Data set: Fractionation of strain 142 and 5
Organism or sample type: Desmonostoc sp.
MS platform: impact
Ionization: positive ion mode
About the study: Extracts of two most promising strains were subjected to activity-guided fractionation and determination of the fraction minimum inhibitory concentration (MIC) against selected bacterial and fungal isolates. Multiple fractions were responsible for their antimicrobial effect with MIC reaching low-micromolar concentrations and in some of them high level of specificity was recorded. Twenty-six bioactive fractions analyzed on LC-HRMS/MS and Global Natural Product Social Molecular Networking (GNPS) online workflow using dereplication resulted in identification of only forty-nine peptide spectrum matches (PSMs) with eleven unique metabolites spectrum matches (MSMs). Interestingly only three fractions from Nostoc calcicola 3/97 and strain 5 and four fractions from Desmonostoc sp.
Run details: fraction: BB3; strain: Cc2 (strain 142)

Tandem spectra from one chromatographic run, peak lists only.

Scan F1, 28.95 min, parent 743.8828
226.9520: 50
362.9340: 33
708.4725: 51
708.9686: 33
720.2067: 31
720.5306: 36
720.8945: 27
724.2029: 76
725.7729: 31
727.5172: 31
727.7674: 35
728.2595: 25
730.4836: 25
734.1448: 24
741.9133: 27
742.0344: 29
742.1040: 41
742.2896: 107
743.8801: 1000

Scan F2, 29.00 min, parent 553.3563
226.9545: 32
551.6329: 38
553.3538: 1000

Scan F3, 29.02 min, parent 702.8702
158.9654: 53
226.9548: 1000
227.9587: 33
294.9440: 171
362.9304: 445
363.9320: 55
430.9166: 292
498.9067: 27
566.8949: 20
685.7723: 22
700.8536: 62
701.1876: 130

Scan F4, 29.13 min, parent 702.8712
158.9671: 66
226.9551: 1000
227.9605: 46
294.9420: 202
362.9325: 452
430.9164: 206
700.8561: 41
701.1928: 79

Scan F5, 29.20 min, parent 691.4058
216.9245: 49
226.9542: 89
352.8164: 45
691.4047: 1000

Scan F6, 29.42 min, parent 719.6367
184.0768: 18
350.2679: 20
719.6366: 1000

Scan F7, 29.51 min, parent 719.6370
133.1004: 12
184.0743: 23
350.2741: 45
577.5214: 14
719.6364: 1000

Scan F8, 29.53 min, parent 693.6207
350.2774: 15
352.2853: 23
693.6211: 1000

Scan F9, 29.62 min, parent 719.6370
184.0754: 27
350.2709: 38
719.6367: 1000

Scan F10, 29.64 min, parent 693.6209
350.2811: 17
352.2868: 21
693.6218: 1000

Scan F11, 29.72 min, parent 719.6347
350.2729: 34
409.3449: 14
719.6376: 1000

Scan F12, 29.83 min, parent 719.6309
184.0761: 18
350.2714: 51
719.6367: 1000

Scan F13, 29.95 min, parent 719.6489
350.2712: 1000
